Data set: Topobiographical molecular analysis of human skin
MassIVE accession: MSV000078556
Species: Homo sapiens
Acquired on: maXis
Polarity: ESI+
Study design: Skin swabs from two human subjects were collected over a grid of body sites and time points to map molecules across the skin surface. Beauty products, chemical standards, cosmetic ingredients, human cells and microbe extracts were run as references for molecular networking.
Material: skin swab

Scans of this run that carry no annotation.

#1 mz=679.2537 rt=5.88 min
#m/z intensidade
337.106 100
365.136 73
338.106 48
366.142 23
367.141 12
341.237 8
339.144 7
385.276 7
568.110 7
130.078 6
335.136 6
133.090 6
272.229 6
168.102 5
338.058 5
361.185 5
370.062 5
661.429 5
677.329 5
125.064 5
136.988 5
335.223 5
375.193 5
116.105 5
164.979 5
178.029 5
310.160 5
338.230 5
463.244 5
675.389 5
679.249 5
123.115 4
209.008 4
279.234 4
367.244 4
609.001 4

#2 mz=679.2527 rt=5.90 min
#m/z intensidade
337.104 100
365.135 44
366.135 20
105.031 8
338.107 7
367.136 7
341.242 6
339.105 6
672.060 6
203.163 5
455.200 5
293.754 5
177.122 5
353.193 5
184.123 5
357.202 5
245.153 4
444.094 4
162.103 4
163.107 4
338.200 4
370.249 4
420.330 4
515.069 4
608.392 4
337.199 4
163.075 4
677.294 4
385.276 3
335.192 3

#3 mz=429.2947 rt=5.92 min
#m/z intensidade
429.291 100
196.092 15
427.103 14
150.136 8
161.082 8
182.113 8
323.250 8
362.963 7
282.283 7
331.206 7
427.304 7
172.081 6
183.121 6
201.147 6
217.084 6
266.194 6
296.100 6
323.317 6
163.074 6

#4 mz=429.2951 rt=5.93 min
#m/z intensidade
429.293 100
196.096 17
367.144 16
182.113 8
349.137 7
385.157 6
130.010 5
333.250 5
141.087 5
266.022 5
217.154 5
309.170 5
229.032 5
260.157 5
183.083 4
304.153 4
334.092 4
348.720 4
112.043 4
237.102 4
368.180 3
387.117 3
368.146 3

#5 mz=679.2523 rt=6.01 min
#m/z intensidade
365.136 100
337.104 74
366.138 28
337.174 11
659.636 9
418.068 9
325.066 9
337.207 9
436.051 9
529.280 9
352.185 8
433.062 8
335.085 8
450.230 8
163.067 7
290.947 7
335.213 7
563.061 7
661.054 7
125.095 7
343.188 7
117.091 7
121.102 7
135.107 7
181.966 7
276.908 7
307.264 7
316.120 7
366.187 7
677.086 7
105.037 6
338.107 5

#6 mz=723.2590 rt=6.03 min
#m/z intensidade
381.110 100
382.112 33
383.112 12
379.154 6
105.033 6
384.108 4
721.478 3
365.134 3
221.136 3
249.010 3
163.074 3
117.099 3
166.091 3
463.548 3
705.727 3
384.235 3
375.721 2
541.258 2
719.367 2
187.113 2
222.140 2
299.155 2
371.206 2
484.252 2
548.772 2
700.645 2
124.120 2
314.182 2
321.174 2
379.206 2
408.256 2
569.148 2
576.323 2
676.392 2
679.343 2
362.121 2

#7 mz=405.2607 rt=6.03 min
#m/z intensidade
405.261 100
365.133 33
163.075 22
105.033 16
164.077 11
366.142 8
235.083 7
106.040 7
139.032 7
389.275 7
299.211 6
129.007 6
243.069 6
241.065 5

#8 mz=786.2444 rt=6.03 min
#m/z intensidade
444.095 100
462.105 90
445.105 28
105.034 27
463.113 27
215.023 22
786.237 15
381.103 12
101.950 11
160.992 11
163.076 11
340.064 11
189.008 11
446.102 11
365.134 10
485.110 10
783.093 9
782.837 9
223.037 9
576.247 9
334.096 8
464.107 8
217.034 8
325.087 8
783.399 8
106.036 8
255.108 8
316.035 8
327.292 8
573.344 8
115.079 7
301.088 7
383.234 7
400.110 7
441.114 7
197.006 7

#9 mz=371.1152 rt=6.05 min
#m/z intensidade
105.033 100
371.115 77
163.076 67
309.091 15
164.076 15
106.036 11
368.143 9
357.045 8
369.145 8
220.986 7
313.076 7
341.033 7
153.986 7
81.906 6
262.993 6
311.215 6
277.038 6
310.090 6
148.950 6
177.027 6
181.023 6
192.022 6
212.988 6
298.009 6
163.007 6
190.979 6
209.014 6
271.023 6
283.035 6
355.337 6
176.985 5
193.026 5
294.054 5
297.042 5
309.061 5
315.049 5

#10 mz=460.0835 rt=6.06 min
#m/z intensidade
191.107 100
323.160 32
135.081 31
163.076 30
414.077 23
192.110 17
338.049 16
105.034 16
310.048 16
107.050 14
328.060 14
309.210 12
175.133 11
164.078 10
252.015 10
127.077 9
235.131 9
209.123 9
457.339 9
194.975 8
311.058 8
333.039 8
220.147 7
311.222 7
101.061 7
121.100 7
145.063 7
295.136 7
329.056 7
136.087 7
211.080 7
180.988 6
362.138 6
119.104 6
254.147 6
255.785 6

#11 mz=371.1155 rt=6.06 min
#m/z intensidade
163.075 100
371.116 87
105.034 73
164.080 29
309.094 16
369.118 14
191.110 13
311.059 13
310.094 12
313.054 11
106.035 10
150.983 10
191.000 9
295.048 9
369.145 9
232.990 8
251.009 8
311.090 8
368.150 8
355.274 7
234.020 7
109.071 6
112.956 6
197.163 6
272.010 6
315.050 6
369.302 6
98.971 6
132.975 6
205.981 6
225.006 6
280.043 6
293.028 6
309.257 6
194.964 6
357.154 6

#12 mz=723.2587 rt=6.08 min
#m/z intensidade
381.110 100
382.113 33
383.112 14
365.133 5
384.113 4
366.136 3
379.147 3
156.961 2
343.147 2
490.234 2
105.033 2
634.291 2

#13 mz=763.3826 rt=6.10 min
#m/z intensidade
421.232 100
422.235 18
365.136 15
146.983 7
366.139 6
321.143 6
423.238 5
221.056 5
437.088 2

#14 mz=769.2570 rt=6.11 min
#m/z intensidade
427.105 100
428.112 44
445.118 39
422.237 24
446.122 24
365.137 22
105.034 20
423.240 20
163.074 17
197.012 12
215.027 12
421.231 11
319.048 11
177.120 10
317.666 9
301.048 9
364.184 9
387.254 8
169.098 8
282.103 8
287.012 8
305.071 8
335.937 8
353.152 8
155.084 8
527.310 8
160.989 7
367.151 7
424.241 7
164.073 7
220.909 7
313.179 7
427.168 7
766.843 7
381.095 7
426.101 6

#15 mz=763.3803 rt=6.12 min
#m/z intensidade
421.233 100
422.235 21
365.135 17
146.982 6
366.139 5
321.144 5
221.054 4
424.247 4
423.240 3
436.095 3
320.052 3
105.033 2

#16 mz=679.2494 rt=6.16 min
#m/z intensidade
365.136 100
337.104 36
366.135 27
338.110 12
676.371 9
346.703 8
227.203 8
265.160 8
307.260 7
182.105 7
677.054 7
504.672 7
568.916 7
193.155 6
227.128 6
367.144 6
492.269 6
492.349 6
663.921 6
445.215 6
484.313 6
134.090 6
255.229 6
327.166 6
503.301 6
651.364 6
470.262 5
337.197 5
662.416 4
359.195 4

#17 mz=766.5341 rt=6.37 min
#m/z intensidade
766.536 100
283.264 20
385.294 13
763.796 13
442.538 12
305.114 11
749.507 11
500.229 11
602.342 10
568.323 9
751.941 9
393.201 9
683.142 9
758.120 9
257.869 9
617.633 9
764.448 9
163.110 8
209.112 8
247.206 8
273.214 8
284.271 8
349.255 8
471.147 8
507.302 8
686.456 8
744.078 8
233.066 8
371.256 8
375.212 8
377.175 8
426.139 8
441.134 8
107.049 7
126.064 7
193.164 7

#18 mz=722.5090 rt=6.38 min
#m/z intensidade
722.505 100
705.472 15
380.165 10
706.485 10
379.148 9
255.226 8
335.264 8
366.144 8
247.203 7
177.113 7
365.135 7
146.115 6
337.110 6
223.159 5
283.260 5
517.825 5
120.054 5
147.088 5
366.190 5
249.038 5
279.162 5
310.934 5
547.344 5
680.510 5
121.080 5
145.072 5
190.951 5
213.786 5
500.758 5
622.693 5
115.056 5
228.127 5
348.271 5
353.186 5
375.201 5
393.200 5

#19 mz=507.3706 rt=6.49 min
#m/z intensidade
507.365 100
498.856 70
501.331 41
499.355 34
429.318 30
501.833 20
133.088 16
295.689 14
414.763 10
102.067 9
499.857 9
424.361 9
177.109 9
406.241 9
417.244 9
425.368 9
124.082 7
426.362 7
505.866 7
505.349 7
156.075 7
281.218 6
415.766 6
208.138 6
336.801 6
379.747 6
307.752 6
342.216 6
209.109 6
265.183 6
312.805 6
335.744 6
335.777 6
468.091 6
473.306 6
476.296 6

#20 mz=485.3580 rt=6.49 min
#m/z intensidade
485.352 100
479.318 70
476.840 62
477.343 53
479.819 27
477.843 25
393.247 23
465.379 16
482.402 16
221.137 16
480.331 16
177.110 15
395.230 13
133.084 13
483.852 12
483.301 12
478.342 12
483.410 11
483.375 10
392.746 10
407.337 10
357.766 9
232.127 9
257.189 9
335.766 9
274.181 9
342.190 9
408.344 9
294.197 8
135.103 8
169.195 8
249.151 8
264.003 8
284.146 8
430.195 8
479.860 8

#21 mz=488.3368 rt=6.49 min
#m/z intensidade
488.335 100
476.844 63
479.824 56
485.355 54
485.860 52
477.346 45
479.316 38
477.843 35
133.085 27
177.112 23
486.360 23
407.336 21
478.350 20
295.684 19
392.754 18
393.249 16
480.326 15
169.196 14
395.230 14
483.854 14
213.223 13
394.762 12
232.127 12
294.204 10
440.049 10
458.306 10
384.235 10
434.357 10
486.417 10
171.118 10
291.733 10
406.744 10
469.348 10
477.064 10
479.255 10

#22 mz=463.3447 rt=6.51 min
#m/z intensidade
454.831 100
457.308 52
463.343 50
455.329 35
455.830 23
133.085 14
457.811 12
276.154 11
370.736 11
362.222 11
221.139 10
458.305 7
446.321 7
177.116 6
257.242 6
456.330 6
447.840 6
338.233 5
373.213 5
461.275 5
298.678 5
303.214 4
317.709 4
336.258 4
102.071 4
333.812 4
367.988 4
277.162 4
348.712 4
373.706 4
453.828 4
113.096 4
283.184 4
314.252 4
453.333 4
199.122 4

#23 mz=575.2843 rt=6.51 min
#m/z intensidade
575.284 100
163.077 24
239.085 17
455.338 14
495.324 14
393.212 13
133.085 13
149.061 13
283.263 13
337.104 12
341.102 10
573.262 10
105.036 10
177.112 9
265.154 9
346.992 9
267.854 9
472.788 9
554.867 8
371.210 8
379.182 8
499.290 8
505.288 8
153.037 8
212.996 8
241.108 8
563.244 8
200.128 7
207.138 7
193.082 7
381.240 7
556.334 7
195.065 6
495.384 6
573.378 5

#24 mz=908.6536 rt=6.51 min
#m/z intensidade
908.656 100
906.460 12
905.538 11
133.081 11
825.557 11
871.094 10
345.301 10
550.758 10
219.124 9
890.542 9
896.032 9
906.647 9
134.088 9
477.386 9
608.378 9
891.628 9
891.729 9
893.856 9
894.605 9
902.579 9
239.145 9
283.259 9
507.283 9
606.354 9
641.960 9
907.040 9
125.095 8
224.085 8
311.295 8
549.378 8
750.894 8
820.460 8
901.803 8
284.262 8
287.142 7
576.275 6

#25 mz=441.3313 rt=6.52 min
#m/z intensidade
432.816 100
435.293 73
441.328 56
433.316 41
433.814 35
435.791 22
221.138 19
340.208 19
265.166 17
351.195 15
422.356 11
177.110 11
133.087 10
421.354 10
315.175 10
424.810 9
434.320 8
433.116 8
309.112 7
208.144 7
230.158 7
438.375 7
210.116 6
276.153 6
323.737 6
341.220 6
349.213 6
352.196 6
439.827 6
131.071 6
165.129 6
318.202 6
419.500 6
437.248 6

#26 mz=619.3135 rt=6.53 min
#m/z intensidade
619.309 100
283.263 14
499.360 14
239.085 8
142.937 8
515.367 8
500.360 7
616.485 7
617.407 7
183.212 7
615.487 7
599.457 6
284.263 6
299.177 6
195.055 5
505.820 5
179.001 5
243.119 5
279.205 5
283.296 5
360.698 5
583.428 5
134.093 5
265.161 5
319.221 5
353.151 5
394.218 5
407.271 5
89.056 5
241.126 5
259.115 5
309.184 5
537.384 5
540.343 5
595.326 5
616.067 5

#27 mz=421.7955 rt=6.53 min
#m/z intensidade
413.281 100
421.790 51
410.803 34
411.301 29
413.782 22
419.313 18
329.187 18
407.337 18
411.804 18
419.273 16
318.202 14
340.206 14
399.267 13
177.111 12
337.103 11
414.282 11
221.136 11
418.812 11
420.286 11
117.091 10
257.245 10
265.156 10
326.701 9
330.699 9
340.705 9
412.077 9
199.131 8
375.194 8
105.035 8

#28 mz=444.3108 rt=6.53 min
#m/z intensidade
433.318 100
444.313 69
435.296 64
435.794 61
442.330 47
351.205 39
254.140 33
433.813 33
434.311 31
265.167 29
432.817 27
221.141 24
351.699 22
362.731 20
177.116 18
266.087 17
371.720 17
259.077 16
403.813 16
441.823 16
291.238 16
377.202 16
441.936 16
252.163 15
313.745 15
329.190 15
424.351 15
435.204 15
436.289 15
113.127 14
243.156 14
298.163 14
401.176 14
411.318 14
424.228 14
250.185 14

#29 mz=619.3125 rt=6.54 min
#m/z intensidade
619.310 100
499.358 13
283.261 6
265.103 6
239.086 6
500.368 5
539.414 5
133.085 4
142.937 4
213.220 4
237.077 3
616.483 3
337.111 3
477.703 3
294.164 3
615.485 3
617.418 3
327.209 3
363.258 3
177.112 3
182.060 3
230.110 3
451.297 3
516.808 3
331.210 3
195.060 3
225.214 3
371.229 3
113.022 3
166.092 3
207.053 3
243.150 3
288.152 3
320.223 3
443.308 3
524.816 3

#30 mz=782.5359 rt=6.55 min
#m/z intensidade
782.532 100
779.576 14
778.569 12
284.263 6
762.563 5
309.191 5
779.487 4
754.724 4
776.453 4
778.998 4
244.137 4
333.987 4
341.257 4
401.324 4
664.357 4
283.259 4
459.283 4
761.565 4
99.042 3
177.112 3
181.085 3
247.094 3
336.109 3
423.148 3
559.951 3
671.381 3
727.083 3
768.766 3
781.008 3
129.073 3
199.125 3
266.091 3
289.223 3
644.239 3
761.419 3
779.986 3

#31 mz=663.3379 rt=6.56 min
#m/z intensidade
663.337 100
543.387 22
283.262 7
659.519 7
142.939 6
309.128 5
660.514 5
283.110 5
544.389 5
283.176 4
611.054 4
583.464 4
624.882 4
144.936 4
166.084 4
196.123 4
133.087 4
243.150 4
295.686 4
255.083 4
261.139 4
310.191 4
633.605 4
243.125 3
276.210 3
509.090 3
231.049 3
240.087 3
288.159 3
376.195 3
401.077 3
603.338 3
660.090 3
111.117 3
134.987 3
210.122 3

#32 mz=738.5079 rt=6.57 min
#m/z intensidade
738.507 100
525.308 10
283.260 7
734.554 7
341.867 7
712.297 7
735.559 7
736.564 7
506.268 7
598.342 7
161.120 6
432.276 6
465.082 6
645.683 6
232.138 6
247.025 6
313.168 6
600.840 6
734.092 6
258.254 5
499.082 5
531.845 5
735.507 5
225.032 5
277.106 5
303.155 5
420.335 5
538.246 5
717.060 5
728.396 5
728.954 5
102.067 5
155.066 5
221.145 5
399.951 5
543.420 5

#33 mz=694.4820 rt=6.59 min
#m/z intensidade
694.479 100
284.267 66
283.264 58
133.082 37
600.468 37
350.698 26
657.360 24
365.140 23
355.277 22
460.548 22
177.111 21
691.077 21
481.260 21
646.689 21
157.126 20
199.122 20
381.143 20
117.097 19
215.166 19
222.232 19
233.108 19
255.159 19
321.926 19
328.692 19
378.214 19
459.282 19
579.818 19
691.774 19
233.172 18
240.152 18
287.161 18
366.150 18
450.263 18
499.353 18
503.279 18
653.375 18

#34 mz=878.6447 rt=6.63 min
#m/z intensidade
878.638 100
781.527 21
283.262 11
782.531 9
861.625 9
284.269 9
873.546 8
862.613 7
763.500 7
871.568 7
133.084 7
871.060 6
777.584 6
783.517 6
531.363 5
865.054 5
871.915 5
811.509 5
241.123 5
248.129 5
541.317 5
747.656 5
754.985 5
87.042 4
359.317 4
648.074 4
779.580 4
221.127 4
385.292 4
508.287 4
520.338 4
833.271 4
847.438 4
858.983 4
875.353 4
205.023 4

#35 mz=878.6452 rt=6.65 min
#m/z intensidade
878.640 100
283.263 26
873.543 16
177.113 15
781.526 13
871.566 11
782.527 9
872.552 7
613.333 7
783.523 6
861.611 6
875.032 6
133.089 6
188.102 5
205.145 5
777.366 5
862.529 5
865.416 5
683.322 5
389.918 5
399.294 5
457.085 5
637.509 5
796.013 5
111.044 5
200.913 5
478.794 5
561.315 5
790.414 5
301.136 4
337.206 4
421.244 4
461.281 4
547.259 4
716.994 4
741.032 4

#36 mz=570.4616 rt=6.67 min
#m/z intensidade
570.457 100
553.428 47
371.223 23
554.434 22
177.112 15
133.086 15
283.263 13
265.164 11
568.659 9
568.005 8
568.338 8
223.154 7
283.175 7
271.264 7
315.288 6
538.841 6
509.392 5
372.230 4
555.439 4
145.014 4
543.999 4
377.244 4
485.907 4
272.150 4
500.944 4
567.612 4
221.137 3
231.191 3
308.188 3
173.097 3
284.272 3
568.152 3
568.858 3
163.074 3
200.865 3
210.117 3

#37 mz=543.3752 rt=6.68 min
#m/z intensidade
543.369 100
541.340 14
289.165 11
354.205 9
397.203 9
537.305 8
155.103 8
267.175 8
507.490 8
134.099 7
309.155 7
420.237 7
432.313 7
403.161 7
246.784 7
249.072 7
337.192 7
429.259 7
500.695 7
133.087 6
137.055 6
164.073 6
296.192 6
298.177 6
498.490 6
97.994 6
183.126 6
232.177 6
337.110 6
415.255 6
459.272 6
494.999 6
538.323 6
283.264 6
284.268 6
177.117 5

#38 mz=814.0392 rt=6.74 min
#m/z intensidade
283.263 100
814.037 75
284.268 25
525.284 18
133.087 18
805.028 16
481.266 10
177.112 9
261.136 9
811.517 9
239.149 9
806.022 8
459.277 7
805.530 7
371.225 6
807.473 6
155.072 6
221.134 6
657.359 6
287.146 6
482.277 5
812.529 5
331.178 5
786.825 5
526.300 5
620.393 5
707.725 5
782.325 5
653.344 5
166.097 4
219.130 4
311.294 4
504.163 4
614.349 4
730.436 4

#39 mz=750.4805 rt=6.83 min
#m/z intensidade
283.263 100
750.476 40
748.001 37
747.498 36
748.502 27
284.266 21
133.085 15
739.482 8
481.269 7
738.988 7
741.967 6
437.231 6
305.158 6
283.171 6
543.382 6
741.458 5
175.098 5
331.168 5
393.203 5
507.283 5
739.985 5
134.087 4
221.132 4
239.231 4
285.267 4
243.115 4
654.386 4
525.290 4
177.112 4
742.466 4
287.147 3
746.561 3
120.035 3
201.111 3
327.199 3
682.730 3

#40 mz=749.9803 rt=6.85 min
#m/z intensidade
283.262 100
749.973 66
747.495 46
748.000 33
284.266 26
133.087 12
741.461 11
499.349 7
708.424 7
525.283 5
587.418 5
708.935 5
739.483 5
285.270 5
677.944 4
287.144 4
134.091 4
261.128 4
349.174 4
746.567 4
437.233 4
739.988 3
177.113 3
503.292 3
686.742 3
741.395 3
244.130 3
312.310 3
199.093 3
477.229 3
263.160 3
139.149 3
155.071 3
371.164 3
435.220 3
747.868 3
